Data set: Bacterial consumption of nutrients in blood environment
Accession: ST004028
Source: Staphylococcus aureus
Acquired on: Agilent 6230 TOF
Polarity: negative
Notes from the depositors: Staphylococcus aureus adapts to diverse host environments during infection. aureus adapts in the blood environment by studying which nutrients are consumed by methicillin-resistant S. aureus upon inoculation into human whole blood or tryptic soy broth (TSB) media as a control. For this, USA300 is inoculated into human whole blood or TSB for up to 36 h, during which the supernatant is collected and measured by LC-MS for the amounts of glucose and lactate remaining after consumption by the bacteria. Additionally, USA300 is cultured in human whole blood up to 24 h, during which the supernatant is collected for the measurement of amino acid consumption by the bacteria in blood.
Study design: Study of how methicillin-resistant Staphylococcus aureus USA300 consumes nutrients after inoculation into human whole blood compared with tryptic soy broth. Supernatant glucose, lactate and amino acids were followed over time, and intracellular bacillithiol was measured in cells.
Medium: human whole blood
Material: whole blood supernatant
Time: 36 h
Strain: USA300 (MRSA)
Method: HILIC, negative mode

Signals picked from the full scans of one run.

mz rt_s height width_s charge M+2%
232.926 851 1.7e4 51 - -
182.030 852 2.7e4 159 - -
338.906 853 6.6e3 14 - -
240.935 854 9.0e3 21 - -
175.969 854 7.1e3 16 - -
296.947 855 9.4e3 15 - -
400.902 855 7.6e3 17 - -
362.909 855 7.2e3 16 - -
216.938 856 1.0e4 41 - -
258.923 856 9.2e3 11 - -
416.898 856 6.5e3 26 - -
484.870 857 7.0e3 14 - -
217.019 860 8.8e3 70 - -
366.918 860 7.9e3 57 - -
322.916 860 6.7e3 12 - -
90.155 862 1.5e4 8 - -
148.952 862 8.9e3 56 - -
262.926 862 7.1e3 12 - -
175.966 862 6.9e3 10 - -
302.915 864 9.4e3 75 - -
262.929 864 7.3e3 25 - -
340.917 864 7.1e3 6 - -
137.007 865 8.8e3 57 - -
362.904 868 7.5e3 17 - -
324.925 869 8.2e3 20 - -
258.926 869 8.1e3 8 - -
400.905 869 7.4e3 24 - -
90.145 870 1.4e4 10 - -
143.982 870 6.6e3 126 - -
236.955 871 7.2e3 29 - -
111.880 872 1.3e4 28 - -
438.877 872 7.3e3 19 - -
338.902 872 6.5e3 24 - -
196.944 873 1.3e4 11 - -
128.967 874 1.5e4 66 - -
344.989 874 7.9e3 57 - -
388.882 874 7.7e3 11 - -
524.835 874 6.5e3 46 - -
198.965 876 1.0e4 119 - -
544.836 876 6.9e3 17 - -
366.919 877 8.3e3 21 - -
342.923 877 6.9e3 21 - -
249.962 878 3.6e4 181 - -
216.940 878 9.5e3 9 - -
1022.911 878 7.0e3 8 - -
216.937 879 1.0e4 29 - -
266.957 879 7.4e3 6 - -
258.922 880 9.8e3 29 - -
340.921 880 6.9e3 13 - -
278.921 880 6.8e3 34 - -
398.901 881 6.8e3 36 - -
131.957 881 6.7e3 81 - -
1038.003 882 8.4e3 16 - -
388.887 882 7.3e3 17 - -
412.904 882 7.3e3 15 - -
178.842 883 6.4e3 67 - -
370.894 888 7.1e3 8 - -
103.976 890 2.1e4 154 - -
90.151 890 1.5e4 18 - -
358.915 890 8.1e3 45 - -
236.958 890 7.2e3 8 - -
209.967 891 1.8e4 8 - -
235.032 891 6.7e3 73 - -
388.883 892 7.9e3 18 - -
482.869 892 6.4e3 16 - -
258.920 893 9.0e3 10 - -
116.956 893 6.4e3 32 - -
324.922 894 7.5e3 53 - -
111.880 896 1.3e4 8 - -
322.915 896 6.7e3 7 - -
296.945 897 1.2e4 55 - -
111.885 898 1.2e4 26 - -
524.838 898 6.8e3 19 - -
466.876 900 7.4e3 12 - -
278.924 900 6.7e3 13 - -
1038.000 901 8.5e3 9 - -
340.922 902 7.3e3 21 - -
258.922 903 8.9e3 38 - -
368.900 903 7.6e3 55 - -
360.905 904 6.9e3 16 - -
90.150 905 1.4e4 8 - -
1022.573 905 9.5e3 9 - -
153.973 907 1.8e4 160 - -
190.931 907 1.2e4 52 - -
217.022 908 7.9e3 5 - -
262.927 910 6.7e3 25 - -
175.969 910 6.5e3 37 - -
209.969 914 1.9e4 25 - -
160.971 915 7.9e3 8 - -
482.866 917 7.8e3 21 - -
508.860 918 6.8e3 38 - -
250.961 920 1.1e4 12 - -
217.019 922 9.1e3 78 - -
209.966 924 1.8e4 12 - -
137.006 924 8.4e3 133 - -
346.906 925 7.5e3 36 - -
262.926 925 6.6e3 13 - -
111.882 926 1.3e4 7 - -
1021.672 926 1.2e4 13 - -
472.882 928 7.6e3 11 - -
338.903 928 6.6e3 37 - -
452.870 929 6.8e3 7 - -
148.952 931 1.0e4 142 - -
474.873 931 7.2e3 12 - -
194.967 932 3.6e4 156 - -
460.871 933 6.6e3 72 - -
326.910 934 7.4e3 5 - -
111.883 936 1.2e4 9 - -
340.918 936 8.5e3 39 - -
342.925 936 7.6e3 6 - -
436.876 936 6.9e3 22 - -
164.933 938 3.2e4 349 - -
440.884 938 1.1e4 58 - -
324.923 938 8.2e3 10 - -
482.857 938 6.5e3 24 - -
456.875 939 7.4e3 26 - -
400.902 939 7.2e3 71 - -
524.830 939 6.6e3 33 - -
352.921 940 8.3e3 8 - -
252.935 940 8.2e3 16 - -
434.871 940 7.4e3 36 - -
322.917 940 7.3e3 28 - -
490.867 940 7.3e3 8 - -
476.857 940 6.5e3 17 - -
258.920 941 1.2e4 9 - -
160.972 941 1.0e4 282 - -
460.864 941 8.0e3 45 - -
342.922 941 7.5e3 16 - -
500.851 941 7.3e3 112 - -
206.961 941 7.3e3 20 - -
452.864 941 7.2e3 14 - -
175.964 941 7.1e3 22 - -
209.962 942 2.0e4 15 - -
388.886 942 1.1e4 102 - -
116.955 942 7.7e3 9 - -
444.883 943 7.0e3 7 - -
464.849 944 8.1e3 28 - -
275.001 944 7.8e3 15 - -
422.871 944 6.7e3 33 - -
534.858 945 8.0e3 13 - -
484.870 946 8.1e3 37 - -
236.949 947 1.0e4 28 - -
524.829 947 7.3e3 23 - -
582.831 947 7.0e3 10 - -
336.921 947 6.7e3 9 - -
206.959 950 8.1e3 11 - -
294.947 950 7.6e3 15 - -
473.888 951 8.0e3 12 - -
422.861 951 7.2e3 10 - -
90.149 952 1.4e4 21 - -
420.873 952 7.3e3 13 - -
1037.997 953 8.5e3 29 - -
446.865 953 7.6e3 12 - -
258.924 954 9.6e3 29 - -
252.930 954 9.4e3 14 - -
452.864 954 7.8e3 10 - -
464.843 954 7.4e3 10 - -
266.967 954 7.3e3 12 - -
306.931 955 1.1e4 138 - -
436.882 955 9.4e3 24 - -
312.907 955 9.1e3 13 - -
344.919 955 6.7e3 5 - -
290.935 956 1.3e4 16 - -
486.865 957 8.9e3 11 - -
257.946 959 7.8e3 15 - -
155.006 961 2.2e4 14 - -
354.917 961 8.4e3 14 - -
446.872 961 7.5e3 14 - -
265.947 961 6.5e3 56 - -
466.874 963 8.6e3 47 - -
250.952 963 7.6e3 20 - -
268.906 963 6.6e3 22 - -
413.903 964 7.0e3 6 - -
522.831 965 9.0e3 25 - -
1037.997 966 8.1e3 9 - -
294.948 967 7.5e3 12 - -
444.883 968 8.8e3 45 - -
128.971 969 1.4e4 58 - -
335.919 969 1.2e4 11 - -
289.934 969 1.0e4 9 - -
344.989 969 9.7e3 56 - -
466.869 969 8.5e3 4 - -
266.967 969 7.2e3 9 - -
200.939 969 7.0e3 19 - -
492.849 969 6.9e3 76 - -
386.881 969 6.8e3 23 - -
366.916 970 2.6e4 141 - -
318.933 970 1.5e4 27 - -
368.901 970 1.3e4 46 - -
290.936 970 1.3e4 6 - -
438.880 971 1.3e4 53 - -
190.933 971 8.7e3 40 - -
548.838 971 7.2e3 28 - -
534.864 972 1.1e4 19 - -
436.881 973 1.0e4 15 - -
257.942 973 8.7e3 17 - -
211.953 974 1.3e4 12 - -
284.935 976 1.7e4 27 - -
430.872 976 1.4e4 61 - -
420.871 976 7.6e3 12 - -
265.948 976 7.1e3 5 - -
600.803 976 6.7e3 41 - -
500.846 977 7.0e3 11 - -
342.988 978 2.3e4 10 - -
440.871 978 9.9e3 14 - -
338.900 978 9.2e3 93 - -
322.921 979 9.7e3 62 - -
530.829 979 7.7e3 24 - -
342.924 981 9.5e3 4 - -
290.932 982 1.3e4 95 - -
354.913 982 9.1e3 10 - -
276.923 982 8.6e3 19 - -
360.908 983 1.4e4 84 - -
236.946 983 1.1e4 71 - -
448.862 983 7.0e3 79 - -
283.937 984 1.1e4 68 - -
466.871 985 8.9e3 75 - -
352.917 986 1.1e4 43 - -
422.859 986 1.1e4 10 - -
336.923 988 8.7e3 8 - -
266.965 988 7.1e3 10 - -
342.988 989 2.4e4 10 - -
111.884 989 1.1e4 6 - -
265.949 989 7.8e3 33 - -
250.948 989 6.6e3 15 - -
246.940 989 6.5e3 12 - -
530.826 990 8.1e3 8 1 -
420.867 990 7.7e3 9 - -
500.856 990 7.4e3 12 - -
526.831 990 6.6e3 79 - -
380.895 991 7.2e3 23 - -
528.833 991 7.0e3 69 - -
505.880 992 9.1e3 63 - -
346.907 993 1.7e4 91 - -
436.883 993 1.1e4 29 - -
452.869 993 9.0e3 65 - -
460.855 993 7.6e3 13 - -
516.844 993 6.8e3 11 - -
422.864 994 9.8e3 54 - -
552.858 994 7.9e3 15 - -
98.967 994 7.7e3 54 - -
500.848 994 7.4e3 31 - -
567.858 994 7.0e3 22 - -
450.863 994 6.6e3 110 - -
400.896 994 6.5e3 10 - -
506.868 995 1.1e4 73 - -
414.884 995 8.5e3 9 - -
452.864 995 8.3e3 15 - -
548.834 995 7.4e3 56 - -
544.833 996 6.9e3 57 - -
175.966 996 6.5e3 71 - -
90.147 997 1.2e4 7 - -
484.873 997 1.1e4 246 - -
530.833 997 8.3e3 44 - -
424.882 997 7.5e3 11 - -
268.906 997 7.2e3 16 - -
319.904 997 6.9e3 16 - -
443.895 997 6.7e3 47 - -
252.932 998 1.1e4 9 - -
380.898 998 8.1e3 28 - -
318.931 999 1.8e4 24 - -
368.899 999 1.3e4 17 - -
290.928 1000 1.1e4 14 - -
252.926 1000 1.1e4 18 - -
268.971 1000 7.1e3 30 - -
590.799 1000 7.1e3 35 - -
212.949 1001 1.5e4 17 - -
335.920 1001 1.3e4 7 - -
111.887 1001 1.2e4 7 - -
338.896 1001 8.6e3 11 - -
458.878 1001 6.7e3 43 - -
536.855 1001 6.6e3 20 - -
1021.674 1002 1.3e4 11 - -
283.936 1002 9.4e3 14 - -
289.938 1003 1.1e4 78 - -
354.914 1003 9.8e3 13 - -
171.064 1003 7.8e3 368 - -
257.938 1004 8.4e3 7 - -
464.847 1004 7.6e3 70 - -
420.860 1005 8.8e3 10 - -
644.837 1006 7.6e3 65 - -
322.919 1007 8.1e3 12 - -
567.859 1007 7.4e3 36 - -
311.905 1008 9.2e3 43 - -
322.914 1008 7.3e3 6 - -
460.859 1008 7.1e3 10 - -
386.881 1008 7.0e3 31 - -
128.974 1009 1.4e4 21 - -
590.799 1009 7.1e3 128 - -
90.150 1010 1.3e4 16 - -
283.939 1010 1.1e4 38 - -
552.861 1010 9.2e3 48 - -
516.839 1010 6.6e3 12 - -
306.934 1011 8.5e3 12 - -
498.854 1011 6.9e3 13 - -
155.005 1012 1.8e4 26 - -
534.867 1013 1.2e4 59 - -
424.884 1014 8.5e3 29 - -
432.870 1015 1.1e4 173 - -
628.839 1015 9.0e3 91 - -
1021.658 1016 1.3e4 13 - -
289.933 1016 1.1e4 57 - -
414.888 1016 8.9e3 57 - -
306.930 1016 8.1e3 20 - -
532.841 1017 1.0e4 171 - -
524.825 1017 8.1e3 92 - -
500.856 1017 7.5e3 11 - -
128.975 1018 1.4e4 177 - -
354.918 1018 9.7e3 11 - -
388.887 1018 8.7e3 43 - -
111.877 1019 1.2e4 7 - -
388.890 1019 8.8e3 14 - -
514.845 1019 6.5e3 12 - -
436.889 1020 1.1e4 7 - -
206.964 1020 7.6e3 22 - -
342.925 1021 1.0e4 10 - -
318.930 1023 1.7e4 7 - -
111.883 1023 1.1e4 9 - -
486.869 1024 1.3e4 130 - -
436.880 1024 1.0e4 7 - -
420.868 1024 8.5e3 19 - -
536.856 1025 6.5e3 17 - -
413.908 1026 7.2e3 5 - -
237.952 1026 6.6e3 12 - -
252.926 1027 1.2e4 12 - -
276.923 1027 9.0e3 41 - -
514.838 1027 6.7e3 9 - -
414.888 1028 9.4e3 95 - -
500.850 1028 7.4e3 19 - -
257.936 1029 8.3e3 6 - -
250.951 1030 7.1e3 27 - -
212.948 1031 1.4e4 8 - -
522.825 1031 1.1e4 97 - -
444.878 1031 9.5e3 44 - -
460.858 1031 8.3e3 20 - -
360.904 1032 1.6e4 47 - -
352.914 1033 1.1e4 20 - -
190.934 1033 7.9e3 5 - -
266.965 1033 7.9e3 21 - -
458.879 1033 6.8e3 23 - -
437.883 1034 6.8e3 47 - -
544.831 1034 6.7e3 90 - -
90.149 1035 1.3e4 8 - -
217.018 1035 1.0e4 193 - -
237.949 1036 7.9e3 137 - -
564.815 1037 6.4e3 66 - -
454.870 1038 1.3e4 85 - -
211.952 1038 1.1e4 6 - -
315.924 1038 1.0e4 119 - -
422.863 1038 9.8e3 7 - -
568.852 1038 7.9e3 114 - -
476.858 1040 7.1e3 55 - -
440.873 1041 1.2e4 141 - -
354.919 1041 1.0e4 7 - -
386.881 1041 7.5e3 39 - -
268.971 1041 7.0e3 24 - -
443.896 1041 6.5e3 17 - -
283.936 1042 1.1e4 12 - -
143.985 1042 6.8e3 8 - -
324.921 1042 6.7e3 9 - -
340.908 1043 7.6e3 7 - -
446.865 1044 8.7e3 14 - -
377.906 1044 7.1e3 110 - -
422.861 1045 1.2e4 62 - -
424.888 1045 9.0e3 28 - -
239.935 1045 6.5e3 22 - -
90.146 1046 1.3e4 10 - -
344.988 1046 8.6e3 121 - -
252.927 1047 1.1e4 33 - -
265.952 1047 7.5e3 7 - -
454.866 1049 1.2e4 16 - -
290.927 1051 9.6e3 7 - -
420.868 1051 8.5e3 35 - -
91.643 1051 7.1e3 6 - -
413.908 1052 8.9e3 101 - -
319.905 1052 8.6e3 58 - -
551.869 1052 8.5e3 6 - -
393.900 1052 7.8e3 115 - -
536.843 1052 6.5e3 10 - -
246.940 1053 8.1e3 64 - -
536.849 1053 6.6e3 52 - -
567.860 1054 8.3e3 61 - -
342.989 1055 2.5e4 8 - -
257.938 1055 1.1e4 13 - -
514.837 1055 7.1e3 43 - -
454.870 1056 1.2e4 14 1 -
552.856 1056 8.0e3 22 - -
266.961 1056 7.8e3 9 - -
279.926 1056 7.8e3 106 - -
306.930 1057 9.5e3 51 - -
324.916 1058 7.3e3 40 - -
236.946 1059 1.2e4 50 - -
420.863 1059 8.8e3 10 - -
500.851 1059 7.9e3 14 - -
612.834 1059 6.5e3 11 - -
528.832 1060 6.7e3 169 - -
448.859 1060 6.4e3 17 - -
352.912 1061 1.1e4 10 - -
552.864 1061 9.2e3 8 - -
424.882 1061 8.5e3 18 - -
